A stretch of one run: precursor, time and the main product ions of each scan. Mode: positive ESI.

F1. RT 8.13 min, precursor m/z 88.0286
large (above 20% of base peak):
56.965
small (below 20%):
55.935 57.934 72.937 79.018 86.007

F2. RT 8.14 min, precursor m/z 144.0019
large (above 20% of base peak):
62.929 84.959 121.966 123.964 138.991
small (below 20%):
56.965 64.927 97.008 98.950 99.091 102.970 103.955 120.981 122.019 131.962

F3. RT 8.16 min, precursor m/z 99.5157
large (above 20% of base peak):
56.965 88.023 97.029
small (below 20%):
71.952 74.975 79.018 87.004 92.985 97.991

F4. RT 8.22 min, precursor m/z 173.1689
large (above 20% of base peak):
57.070 74.931 84.960 90.904 97.007 97.992 116.002 120.024 122.020 130.008 130.159 131.930 134.013 138.991 144.935 148.019 149.940 150.014 151.940 152.023 167.951 169.989

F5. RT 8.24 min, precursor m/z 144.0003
large (above 20% of base peak):
62.929 84.960 121.966 123.965 138.992
small (below 20%):
56.965 64.927 97.008 98.950 99.092 102.971 103.956 120.981 122.020 131.962

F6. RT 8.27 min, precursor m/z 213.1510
large (above 20% of base peak):
74.931 84.960 97.991 116.002 120.981 131.930 134.013 138.992 149.941 151.979 152.024 167.951 169.951 169.990 176.939 188.000 194.949 213.148
small (below 20%):
67.054 151.939 158.928 162.007

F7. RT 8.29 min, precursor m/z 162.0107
large (above 20% of base peak):
56.965 84.960 120.981 131.118 138.992 140.030 149.985 155.982
small (below 20%):
60.044 74.930 88.076 98.060 101.950 121.967 122.020 131.974 132.122 134.012 136.047 138.034 152.022 162.009

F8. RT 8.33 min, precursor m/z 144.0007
large (above 20% of base peak):
62.929 84.960 121.966 123.964 138.992
small (below 20%):
56.965 64.927 71.952 97.008 98.950 99.092 102.971 103.956 120.981 122.019 131.961

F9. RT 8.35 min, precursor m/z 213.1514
large (above 20% of base peak):
84.960 97.991 116.002 120.982 131.930 138.991 149.940 152.024 158.928 162.007 167.951 169.950 169.989 176.937 188.000 194.949
small (below 20%):
56.964 133.969 134.012 151.938 151.979 188.966

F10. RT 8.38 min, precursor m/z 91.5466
large (above 20% of base peak):
56.965 87.004
small (below 20%):
55.934 57.935 60.045 60.958 62.929 71.030 72.937 74.974 80.034 82.014 88.023

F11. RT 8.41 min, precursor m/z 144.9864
large (above 20% of base peak):
62.929 84.959 121.966 123.965 138.991
small (below 20%):
56.965 64.927 97.991 98.950 99.092 100.948 102.970 103.956 120.981 122.019 131.961 133.960

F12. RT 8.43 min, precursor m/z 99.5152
large (above 20% of base peak):
56.965 88.023 97.029
small (below 20%):
60.044 71.952 74.975 79.018 87.004 92.986 95.009 96.009 97.009 97.991

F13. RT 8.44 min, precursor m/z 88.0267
large (above 20% of base peak):
56.965
small (below 20%):
55.934 57.935 72.937 74.975 79.018 81.937 86.007 88.023

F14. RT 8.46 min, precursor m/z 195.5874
large (above 20% of base peak):
74.931 97.991 116.002 134.012 135.044 138.991 152.023 169.988
small (below 20%):
56.965 58.960 84.960 115.054 125.003 128.963 139.977 140.951 151.979 167.971 171.987 173.048 188.000 193.049

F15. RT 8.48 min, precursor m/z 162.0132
large (above 20% of base peak):
56.965 84.960 120.981 131.118 138.033 138.991 140.030 149.985
small (below 20%):
45.034 74.930 88.075 97.991 101.949 102.970 108.958 121.966 122.019 131.974 132.122 152.023 155.981 156.007

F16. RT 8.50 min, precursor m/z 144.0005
large (above 20% of base peak):
62.929 84.960 121.966 123.964 138.991
small (below 20%):
56.965 64.927 98.950 99.092 102.970 103.956 120.981 122.019 131.962

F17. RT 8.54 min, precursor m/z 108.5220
large (above 20% of base peak):
56.965 87.004 96.009 97.010 106.015
small (below 20%):
60.044 72.938 86.006 88.004 88.023 95.011 97.029 99.948

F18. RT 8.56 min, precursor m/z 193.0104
large (above 20% of base peak):
97.991 116.003 121.966 123.964 134.012 135.044 152.023 169.989
small (below 20%):
58.065 74.930 84.959 98.097 105.963 133.960 138.992 144.983 146.029 151.979 167.951 171.985 174.150 185.961

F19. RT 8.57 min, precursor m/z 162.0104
large (above 20% of base peak):
56.965 84.960 120.982 131.118 131.974 138.034 138.992 140.030 149.984 155.982
small (below 20%):
74.930 91.054 97.991 102.970 118.035 121.965 122.020 132.122 134.012 143.049 152.024 162.006

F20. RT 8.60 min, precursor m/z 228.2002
large (above 20% of base peak):
55.054 81.069 83.085 84.960 95.085 109.101 138.991 143.997 162.007 180.018
small (below 20%):
67.054 69.070 85.065 93.069 96.088 97.101 97.991 123.117 152.024 175.149 181.952 184.099

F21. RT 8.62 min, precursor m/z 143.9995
large (above 20% of base peak):
62.929 84.960 121.966 123.965 138.992
small (below 20%):
56.965 64.927 98.950 99.092 102.970 103.956 120.981 122.020 131.961

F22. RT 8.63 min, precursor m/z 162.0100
large (above 20% of base peak):
84.959 120.981 131.118 138.035 138.992 140.030 149.985
small (below 20%):
56.965 60.044 88.074 91.055 97.991 101.949 121.966 122.020 126.969 131.975 132.122 134.013 152.023 155.981 156.009

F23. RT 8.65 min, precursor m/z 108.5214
large (above 20% of base peak):
56.965 87.004 96.009 97.010 106.015
small (below 20%):
60.044 72.937 86.006 88.004 88.023 95.010 97.028 99.948 105.015

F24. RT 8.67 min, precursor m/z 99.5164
large (above 20% of base peak):
56.965 88.023
small (below 20%):
71.952 74.975 79.018 92.985 95.009 97.009 97.028 97.991

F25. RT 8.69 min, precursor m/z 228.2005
large (above 20% of base peak):
81.070 83.085 95.085 109.101
small (below 20%):
55.054 67.054 69.070 79.054 84.960 85.065 93.070 96.088 97.101 107.086 110.105 111.080 119.085 123.117 133.101 162.007 175.148 180.018

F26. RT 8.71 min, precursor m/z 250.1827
large (above 20% of base peak):
84.959 97.992 117.997 133.969 136.007 138.991 151.979 152.023 154.019 169.989 175.039 188.000 188.966 193.050 211.017
small (below 20%):
107.085 134.013 157.029 180.018 191.143 222.938 226.964

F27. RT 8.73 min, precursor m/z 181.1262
large (above 20% of base peak):
56.964 84.959 91.055 97.969 105.069 107.085 108.959 113.963 115.055 117.069 119.049 121.967 126.969 131.975 134.013 135.118 138.992 143.048 152.023 155.981 159.969 179.061

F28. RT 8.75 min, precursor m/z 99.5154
large (above 20% of base peak):
56.965 88.023 97.028
small (below 20%):
59.060 71.952 74.975 79.018 95.009 97.009 97.991

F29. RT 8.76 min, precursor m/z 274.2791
large (above 20% of base peak):
209.044 229.994 250.938
small (below 20%):
84.960 99.987 117.998 136.007 138.991 194.022 206.978 210.948 214.917 222.945 226.966 228.932 228.962 232.926 234.960 251.949 266.908 268.950 271.187

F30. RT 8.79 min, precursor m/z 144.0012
large (above 20% of base peak):
62.929 84.960 121.966 123.964 138.991
small (below 20%):
56.965 64.927 98.950 99.092 102.970 120.981 122.019 131.961

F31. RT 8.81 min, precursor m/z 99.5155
large (above 20% of base peak):
56.965 88.023
small (below 20%):
59.061 71.952 74.975 79.018 87.004 97.009 97.029 97.991

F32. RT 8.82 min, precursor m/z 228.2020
large (above 20% of base peak):
67.055 81.070 83.085 84.959 93.069 95.086 97.101 97.991 109.101 138.991 143.997 162.007 180.018 181.951
small (below 20%):
55.055 69.070 123.116 152.022 169.989 175.147 184.099 210.922

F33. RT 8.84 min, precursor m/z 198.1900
large (above 20% of base peak):
56.964 74.930 81.070 84.960 91.054 97.991 106.992 107.085 115.979 119.049 125.003 134.013 138.992 139.977 146.962 149.985 151.979 152.023 153.956 154.012 155.071 177.980

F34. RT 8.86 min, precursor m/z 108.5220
large (above 20% of base peak):
56.965 87.004 96.009 97.010 106.015
small (below 20%):
60.044 74.976 86.006 88.004 88.023 95.011 97.029 97.991 99.948

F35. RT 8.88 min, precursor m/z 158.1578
large (above 20% of base peak):
46.029 57.070 74.931 97.007 102.091 125.002 131.118
small (below 20%):
56.965 76.928 84.960 88.075 97.991 98.060 103.095 106.992 116.003 128.963 134.012 136.045 138.991 149.985 152.023

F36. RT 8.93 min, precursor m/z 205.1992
large (above 20% of base peak):
84.959 120.981 138.991 162.007 180.019
small (below 20%):
56.965 97.992 102.970 116.003 119.087 121.102 123.117 134.014 139.977 139.996 143.997 147.117 151.985 152.024 157.002 180.985 198.995

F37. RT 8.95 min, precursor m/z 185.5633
large (above 20% of base peak):
84.960 120.981 138.991 162.007 180.018
small (below 20%):
56.965 97.969 97.991 101.950 102.970 108.958 113.964 116.002 116.972 117.980 131.974 134.013 143.996 148.962 152.023 155.981 164.040

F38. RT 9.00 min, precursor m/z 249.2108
large (above 20% of base peak):
57.070 59.049
small (below 20%):
97.991 115.112 133.968 151.979 169.990 175.040 187.998 193.050 211.015

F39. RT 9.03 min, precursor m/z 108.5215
large (above 20% of base peak):
56.965 87.004 96.009 97.009 97.028 106.015
small (below 20%):
55.935 60.045 72.937 86.007 88.004 88.023 95.011 98.007 99.948

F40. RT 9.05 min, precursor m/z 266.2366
large (above 20% of base peak):
59.049 238.916
small (below 20%):
57.070 84.960 115.112 117.091 138.992 152.023 153.008 162.006 173.155 180.016 202.895 210.923 218.984 220.905 236.921 239.916 239.921 240.908 250.938 259.085

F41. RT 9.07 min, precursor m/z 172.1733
large (above 20% of base peak):
57.070 60.044 74.931 84.960 88.952 90.903 97.991 116.107 122.020 130.159 131.930 134.012 138.991 142.984 144.935 148.018 149.940 150.014 152.023 167.951 169.951 172.170

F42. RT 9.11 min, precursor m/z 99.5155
large (above 20% of base peak):
56.965 88.023
small (below 20%):
59.061 71.952 74.975 79.018 87.004 97.009 97.028 97.991

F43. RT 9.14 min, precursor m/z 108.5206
large (above 20% of base peak):
56.965 87.004 96.009 97.010 106.015
small (below 20%):
57.935 60.045 86.006 88.004 88.023 90.948 95.010 97.028 98.007

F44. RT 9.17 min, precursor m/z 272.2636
large (above 20% of base peak):
57.070 58.065 104.071 138.992 154.019 188.966 193.039 210.922 222.943 228.962 250.938 251.947
small (below 20%):
84.958 117.998 136.008 214.917 228.931 229.994 233.937 238.916 266.911 270.279

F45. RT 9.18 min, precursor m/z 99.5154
large (above 20% of base peak):
56.965 88.023
small (below 20%):
59.061 71.951 74.975 79.018 97.009 97.029 97.991

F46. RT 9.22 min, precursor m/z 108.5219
large (above 20% of base peak):
56.965 87.004 96.009 97.010 97.028 106.015
small (below 20%):
60.044 72.937 86.006 88.004 88.023 95.010 97.992 98.008

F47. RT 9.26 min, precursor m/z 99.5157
large (above 20% of base peak):
56.965 88.023 97.028
small (below 20%):
59.061 60.044 71.952 74.976 79.018 97.009 97.991

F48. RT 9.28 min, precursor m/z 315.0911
large (above 20% of base peak):
84.959 138.992 143.997 180.017 234.962 248.898 250.939 266.910 284.921 312.327 313.330 315.087
small (below 20%):
162.007 210.924 222.945 232.928 233.942 251.947 268.913 286.927 300.067 313.235

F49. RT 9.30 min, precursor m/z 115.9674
large (above 20% of base peak):
55.055 56.965 57.934 58.065 59.073 60.044 72.081 74.931 87.092 91.002 92.000 92.999 100.006 108.958 110.959 112.954
small (below 20%):
62.929 70.065 74.937 76.929 90.948 91.054

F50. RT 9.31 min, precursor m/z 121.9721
large (above 20% of base peak):
56.965 60.044 62.929 64.927 80.050 88.023 95.009 97.008 97.028 97.991 98.951 99.948 106.034 108.959 116.001 117.958
small (below 20%):
57.935 72.937 84.960 86.004 100.948 109.975

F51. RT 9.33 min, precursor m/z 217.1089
large (above 20% of base peak):
97.991 116.002 133.930 133.968 134.012 138.993 151.940 151.978 152.023 169.952 169.989 171.987 177.072 188.000 194.949 210.922
small (below 20%):
84.960 98.975 135.926 153.007 153.936 171.948

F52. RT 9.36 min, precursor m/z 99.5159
large (above 20% of base peak):
56.965 88.023 97.028
small (below 20%):
59.061 60.044 71.952 74.975 79.018 97.009 97.991

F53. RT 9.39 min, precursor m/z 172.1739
large (above 20% of base peak):
56.965 74.931 84.959 88.953 90.903 97.007 97.991 116.003 122.020 131.930 134.013 138.043 138.991 142.984 144.935 148.019 149.940 150.014 152.023 167.951 169.950 169.989

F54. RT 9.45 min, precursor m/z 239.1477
large (above 20% of base peak):
55.018 67.054 81.070 91.054 105.069 115.054 117.070 128.062 129.070 138.991 141.070 143.085 153.007 153.070 154.077 155.085 169.100 174.900 183.080 210.922 228.932 234.961

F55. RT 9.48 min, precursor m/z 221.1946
large (above 20% of base peak):
56.964 84.959 95.086 98.975 105.071 107.086 119.086 121.101 138.991 145.102 147.117 153.006 155.976 161.130 162.974 163.147 169.025 173.943 177.955 180.984 198.995 203.179

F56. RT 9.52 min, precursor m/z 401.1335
large (above 20% of base peak):
171.138 398.242
small (below 20%):
172.143 232.928 250.938 299.200 339.148 355.121 399.247 399.274 399.310

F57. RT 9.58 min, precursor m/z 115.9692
large (above 20% of base peak):
55.054 56.965 57.935 58.065 59.073 60.045 70.065 72.080 74.931 87.092 91.001 91.999 92.999 100.006 108.959 110.959 112.954
small (below 20%):
62.929 72.937 76.927 85.007 90.948

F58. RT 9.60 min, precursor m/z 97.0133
large (above 20% of base peak):
56.965 97.010
small (below 20%):
57.934 60.045 71.952 74.975 80.035 81.034 81.959 83.015 87.003 88.004 88.023 92.986 94.065 95.008 95.018

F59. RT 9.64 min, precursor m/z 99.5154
large (above 20% of base peak):
56.965 88.023
small (below 20%):
57.935 59.060 60.044 71.952 74.975 79.018 97.009 97.028 97.991 98.007

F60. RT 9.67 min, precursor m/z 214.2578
large (above 20% of base peak):
57.070 74.931 84.960 91.054 97.991 116.002 133.930 133.968 134.012 138.991 151.941 151.980 152.023 153.007 158.928 167.950 169.951 169.989 188.001 194.949 210.922
small (below 20%):
149.940

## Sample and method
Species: Psiadia lucida
Preparation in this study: Plant extracts in hexane or methanol; LC-MS/MS with collision energies of 20 and 40 eV; different injection volumes.
Extract: hexane extract
Title: LC-MS/MS analysis of Psiadia lucida from Madagascar
Keywords: Psiadia, lucida, Madagascar
